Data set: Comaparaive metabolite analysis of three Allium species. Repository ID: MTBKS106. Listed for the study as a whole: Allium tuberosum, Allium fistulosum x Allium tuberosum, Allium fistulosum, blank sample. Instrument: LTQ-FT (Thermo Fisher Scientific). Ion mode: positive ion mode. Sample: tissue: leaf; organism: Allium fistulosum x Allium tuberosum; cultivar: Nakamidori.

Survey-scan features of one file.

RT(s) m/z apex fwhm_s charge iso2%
2897 266.233 2.0e4 9 - -
2898 756.530 4.6e4 12 - -
2898 309.998 3.5e4 9 - -
2898 382.030 3.4e4 86 - -
2898 1392.860 2.0e4 57 - -
2898 796.589 1.6e4 70 - -
2899 378.029 4.4e4 38 - -
2899 1139.697 2.4e4 26 1 -
2899 464.125 1.9e4 22 - -
2899 615.407 1.6e4 16 - -
2901 379.039 1.2e5 33 - -
2901 1123.720 1.8e4 10 - -
2902 538.142 1.7e4 32 - -
2904 1390.854 4.8e4 117 - -
2904 554.169 2.9e4 54 - -
2904 704.453 2.2e4 13 - -
2904 553.263 2.1e4 17 - -
2904 594.158 2.0e4 29 - -
2905 717.514 2.8e4 74 - -
2905 818.416 1.7e4 14 - -
2907 925.273 1.6e4 13 - -
2907 1365.782 1.5e4 22 - -
2908 601.437 2.1e4 10 - -
2908 810.874 2.1e4 61 - -
2908 249.206 2.1e4 39 - -
2908 649.126 1.6e4 39 - -
2910 810.437 3.1e4 58 - -
2910 785.594 2.8e4 125 - -
2910 464.125 1.8e4 13 - -
2910 758.547 1.6e4 70 - -
2911 716.510 6.1e4 161 - -
2911 651.413 4.3e4 25 1 -
2911 1391.857 3.8e4 115 - -
2911 519.132 1.9e4 81 - -
2911 556.185 1.5e4 20 - -
2912 537.159 2.5e4 38 - -
2912 628.185 2.0e4 49 - -
2912 644.209 1.6e4 26 - -
2914 718.532 4.7e4 146 - -
2914 537.143 4.3e4 415 - -
2914 540.940 2.4e4 28 - -
2915 756.541 1.1e5 157 1 -
2918 814.526 8.1e4 13 1 -
2918 1066.242 5.4e4 19 3 -
2918 784.593 4.8e4 199 - -
2918 480.158 4.5e4 63 - -
2918 791.251 1.7e4 10 - -
2920 568.193 6.1e4 191 - -
2920 469.355 5.9e4 74 - -
2920 583.416 2.3e4 26 - -
2920 1066.544 1.7e4 17 - -
2920 818.918 1.7e4 15 - -
2920 1066.880 1.6e4 13 - -
2921 465.128 1.1e5 55 - -
2921 1078.892 2.5e4 10 3 -
2923 378.029 4.4e4 7 - -
2923 541.283 3.5e4 46 - -
2924 808.575 2.7e4 19 - -
2924 812.423 1.8e4 36 - -
2924 851.256 1.8e4 19 - -
2926 280.249 2.0e4 77 - -
2927 810.401 7.9e4 223 1 -
2927 463.138 4.5e4 13 - -
2927 686.450 2.1e4 25 - -
2930 756.573 6.0e4 68 - -
2930 521.137 2.7e4 233 - -
2930 810.886 1.9e4 12 - -
2930 1367.854 1.9e4 20 - -
2933 463.126 7.1e4 34 1 -
2933 608.394 6.4e4 16 1 -
2933 554.169 3.1e4 55 1 -
2933 1139.696 2.7e4 7 - -
2933 345.283 1.7e4 25 - -
2934 1258.721 4.0e4 13 1 -
2934 608.383 1.7e4 15 - -
2936 650.428 2.6e4 13 - -
2936 540.147 2.0e4 25 - -
2936 644.209 1.8e4 19 - -
2937 757.576 2.9e4 54 - -
2939 236.184 1.2e5 16 - -
2939 810.340 1.6e4 45 - -
2940 540.605 2.5e4 45 - -
2940 667.166 1.7e4 41 - -
2942 1364.837 7.5e4 173 - -
2942 381.036 4.5e4 36 - -
2942 1140.624 3.5e4 225 - -
2942 649.126 1.6e4 19 - -
2943 595.157 1.7e4 26 - -
2944 719.439 3.5e4 12 - -
2944 754.477 2.8e4 19 - -
2946 1140.699 1.9e4 20 - -
2947 818.919 1.6e4 32 - -
2949 756.574 6.3e4 87 - -
2949 810.374 1.8e4 22 - -
2950 609.293 1.1e5 18 - -
2952 1365.840 5.6e4 89 - -
2952 811.406 2.6e4 23 - -
2952 311.995 1.6e4 10 - -
2953 465.129 1.0e5 91 - -
2953 308.001 4.4e4 92 - -
